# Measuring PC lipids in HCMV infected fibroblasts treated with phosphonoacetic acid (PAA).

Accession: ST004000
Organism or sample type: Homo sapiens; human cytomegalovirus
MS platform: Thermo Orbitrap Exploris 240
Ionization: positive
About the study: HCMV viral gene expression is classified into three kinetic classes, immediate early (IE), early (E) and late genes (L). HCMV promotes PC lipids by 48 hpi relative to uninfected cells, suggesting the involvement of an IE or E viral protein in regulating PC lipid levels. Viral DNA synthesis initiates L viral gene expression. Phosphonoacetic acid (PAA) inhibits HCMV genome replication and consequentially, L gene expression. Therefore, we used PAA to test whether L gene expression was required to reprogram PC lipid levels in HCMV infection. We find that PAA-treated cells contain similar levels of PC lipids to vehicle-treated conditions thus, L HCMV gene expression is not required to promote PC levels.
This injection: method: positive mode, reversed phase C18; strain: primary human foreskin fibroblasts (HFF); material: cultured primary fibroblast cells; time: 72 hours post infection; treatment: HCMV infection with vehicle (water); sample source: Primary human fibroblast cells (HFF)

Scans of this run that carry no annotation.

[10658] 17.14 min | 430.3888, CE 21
m/z	интенсивность
60.0809	16
64.9776	15
94.0138	4
96.0929	5
98.9845	8
158.9641	100
180.1776	5
199.1983	5
205.7920	5
227.0353	5
265.9785	5
310.0757	5
416.7977	6
430.3874	5

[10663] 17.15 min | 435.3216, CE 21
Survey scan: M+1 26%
m/z	интенсивность
98.9841	37
134.0125	32
154.0408	37
202.0898	65
279.1541	39
302.9149	37
331.9099	40
435.3263	100

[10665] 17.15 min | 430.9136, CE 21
m/z	интенсивность
60.0809	15
64.9774	12
96.9633	5
98.9841	5
100.9217	5
128.8625	5
158.9640	100
247.9271	5
302.8359	4
360.0288	5
430.9146	16

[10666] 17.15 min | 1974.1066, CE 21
m/z	интенсивность
186.3963	66
295.8594	74
310.2794	71
310.4146	73
360.4022	74
1082.4554	70
1257.4999	79
1304.0371	79
1696.1461	100
1754.5193	77
1787.8096	77
1895.8418	90

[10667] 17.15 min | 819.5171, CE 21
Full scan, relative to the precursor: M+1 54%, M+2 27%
m/z	интенсивность
92.9431	48
140.9824	47
156.1749	100
684.7885	47
731.3011	45

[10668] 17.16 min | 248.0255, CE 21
m/z	интенсивность
111.9650	4
131.9668	6
174.9731	19
248.0254	100

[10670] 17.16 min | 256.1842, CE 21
m/z	интенсивность
125.1074	1
174.1058	1
194.0092	4
256.1841	100

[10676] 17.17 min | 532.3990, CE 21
m/z	интенсивность
111.0534	30
142.1227	100
195.1233	25
245.7349	25
429.3570	33
454.1927	28

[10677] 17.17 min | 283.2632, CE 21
m/z	интенсивность
54.0647	7
69.0270	7
82.8696	7
89.0599	9
96.9871	6
252.9341	6
283.2632	100

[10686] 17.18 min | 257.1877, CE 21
m/z	интенсивность
91.9885	1
97.0820	1
195.0128	4
196.0055	1
253.1562	1
257.1874	100

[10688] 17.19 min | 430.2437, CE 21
m/z	интенсивность
52.0714	6
60.0809	18
64.9775	12
103.9394	6
103.9438	6
158.9641	100
226.9260	5
229.2422	6
430.2429	74

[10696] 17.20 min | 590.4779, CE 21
m/z	интенсивность
102.1278	100
116.8514	14
117.0836	12
119.0445	13
329.2025	13
393.2025	14
464.4706	14

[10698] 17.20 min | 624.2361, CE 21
m/z	интенсивность
87.9916	8
88.1121	100
127.1499	9
221.0852	8
366.4490	9
520.0230	9
537.5353	17
565.5657	14
624.2369	24

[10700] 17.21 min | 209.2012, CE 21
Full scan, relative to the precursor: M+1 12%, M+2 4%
m/z	интенсивность
149.0233	4
209.2011	100

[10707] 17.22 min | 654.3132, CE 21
m/z	интенсивность
88.1122	100
105.8462	25
177.7872	24
188.8734	23
305.8550	25
364.7328	23
523.4993	28
544.6814	24

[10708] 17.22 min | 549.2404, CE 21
m/z	интенсивность
135.9128	67
226.9177	61
355.2178	63
413.2668	100

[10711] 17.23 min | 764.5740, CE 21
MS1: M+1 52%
m/z	интенсивность
102.1276	100
764.5735	39

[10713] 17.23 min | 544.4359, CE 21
m/z	интенсивность
102.1276	52
116.1282	39
158.9645	81
159.9968	42
167.9938	57
227.0837	100
324.1541	44
339.3157	39
401.1300	43

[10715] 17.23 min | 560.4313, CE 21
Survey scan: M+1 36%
m/z	интенсивность
68.0602	48
155.9662	53
170.1538	100
324.3538	58
460.7118	55
553.3635	49

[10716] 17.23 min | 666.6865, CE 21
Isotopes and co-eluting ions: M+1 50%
m/z	интенсивность
102.1278	100
103.1311	12
153.0029	13
277.2226	14
408.2053	12
434.8820	12
525.0891	12

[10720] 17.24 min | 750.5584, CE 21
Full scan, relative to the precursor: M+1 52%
m/z	интенсивность
88.1120	100
750.5579	56

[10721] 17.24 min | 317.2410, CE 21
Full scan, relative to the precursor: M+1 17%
m/z	интенсивность
87.9588	10
102.1276	100
207.7574	9
272.8201	9

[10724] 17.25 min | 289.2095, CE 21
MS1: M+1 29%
m/z	интенсивность
71.9803	11
88.1120	100
239.1124	14

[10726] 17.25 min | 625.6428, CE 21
m/z	интенсивность
88.1121	100
89.1156	31
101.9442	17
116.1040	18
219.9592	17
234.0735	17
274.2379	17
363.9132	16
495.9827	18
513.2555	60
569.3182	33
625.6362	61

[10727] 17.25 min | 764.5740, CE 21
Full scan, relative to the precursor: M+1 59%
m/z	интенсивность
102.1276	100
103.1311	21
117.8418	11
199.2473	11
223.9227	11
242.0194	9
251.1537	12
681.8600	14

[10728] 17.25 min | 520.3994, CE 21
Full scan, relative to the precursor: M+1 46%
m/z	интенсивность
59.9745	84
71.0746	98
298.9563	91
305.9069	93
338.0995	100

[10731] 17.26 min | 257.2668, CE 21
m/z	интенсивность
125.1074	1
144.8528	1
157.1007	1
161.1450	1
195.0129	2
196.0055	2
257.2669	100

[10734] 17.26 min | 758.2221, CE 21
m/z	интенсивность
83.0340	3
134.8417	3
149.0450	7
186.7943	2
221.0851	6
225.0428	7
239.0954	6
281.0516	15
299.0616	24
341.0176	5
355.0699	11
359.0275	14
415.0361	12
429.0879	12
503.1076	10
758.2215	100

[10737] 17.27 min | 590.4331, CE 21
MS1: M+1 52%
m/z	интенсивность
102.1278	100
123.1045	12
138.0907	13
407.1776	14
435.9066	14
468.0299	13
503.7091	12
590.4316	27

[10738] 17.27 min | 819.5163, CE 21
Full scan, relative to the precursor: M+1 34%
m/z	интенсивность
166.0052	97
232.2445	89
239.1717	93
263.7370	83
719.3662	100

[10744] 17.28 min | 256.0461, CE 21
m/z	интенсивность
125.1071	10
194.0093	65
256.0461	100

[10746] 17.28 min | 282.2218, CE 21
m/z	интенсивность
90.0225	4
224.9383	4
267.7292	4
282.2216	100

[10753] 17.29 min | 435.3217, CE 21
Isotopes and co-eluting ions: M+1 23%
m/z	интенсивность
53.9499	29
58.9449	32
122.8633	35
298.8550	28
348.0286	27
387.6654	34
394.0525	31
396.2552	28
423.7025	34
435.3242	100

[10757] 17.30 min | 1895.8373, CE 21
m/z	интенсивность
174.2962	74
207.5234	74
291.7862	75
414.9478	85
442.2572	84
504.5790	82
1525.5662	100
1779.5627	95

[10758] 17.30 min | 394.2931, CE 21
m/z	интенсивность
57.0700	46
71.0856	52
116.1562	45
150.0264	91
151.0277	48
152.0309	55
175.1627	46
209.1175	100
231.7329	43
248.1065	45
331.8918	56

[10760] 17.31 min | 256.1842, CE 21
m/z	интенсивность
88.0757	1
125.1073	1
194.0094	4
256.1841	100

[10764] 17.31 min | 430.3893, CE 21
m/z	интенсивность
60.0808	11
64.9775	14
98.9841	7
119.8865	5
146.0156	5
158.9640	100
178.9718	5
210.2693	4
240.1762	4
256.7661	5
266.9126	5
271.7833	6
324.1883	5
430.3868	10

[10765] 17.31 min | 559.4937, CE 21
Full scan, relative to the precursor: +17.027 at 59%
m/z	интенсивность
70.9830	59
130.0522	60
160.9189	63
302.3125	63
305.3386	64
405.7164	59
475.3978	63
517.4465	100

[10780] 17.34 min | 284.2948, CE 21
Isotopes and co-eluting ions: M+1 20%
m/z	интенсивность
284.0557	1
284.2946	100

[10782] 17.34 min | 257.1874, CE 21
m/z	интенсивность
66.0793	1
66.9906	1
195.0127	3
196.0054	1
208.8931	1
257.1874	100
